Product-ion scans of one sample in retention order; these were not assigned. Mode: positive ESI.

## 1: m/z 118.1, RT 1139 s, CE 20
118.1/100

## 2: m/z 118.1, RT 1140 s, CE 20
118.1/100

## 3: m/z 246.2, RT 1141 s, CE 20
246.2/100

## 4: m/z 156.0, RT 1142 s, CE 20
99.0/100

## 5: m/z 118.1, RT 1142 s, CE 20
118.1/100

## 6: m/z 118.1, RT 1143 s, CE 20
118.1/100

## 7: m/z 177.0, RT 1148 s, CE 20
118.1/100

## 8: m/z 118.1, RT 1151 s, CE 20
118.1/100

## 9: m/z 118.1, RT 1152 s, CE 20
118.1/100

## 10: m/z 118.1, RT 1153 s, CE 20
118.1/100

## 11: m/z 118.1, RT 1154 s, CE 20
118.1/100

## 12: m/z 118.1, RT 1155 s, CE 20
118.1/100

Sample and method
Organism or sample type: Homo sapiens
Mass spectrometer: Bruker Impact II QqTOF
Preparation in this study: Serum extracted with methanol and methyl tert-butyl ether, polar phase reconstituted in acetonitrile/water; HILIC (SeQuant ZIC-pHILIC) LC-MS/MS on Bruker Impact II QqTOF, data-dependent acquisition, positive mode.
Run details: material: serum; clinical group: compensated NAFLD-related cirrhosis; method: HILIC; SeQuant ZIC-pHILIC Column; Bruker Impact II QqTOF; chromatography: HILIC; SeQuant ZIC-pHILIC Column
Project: Cirrhosis-related metabolomics study
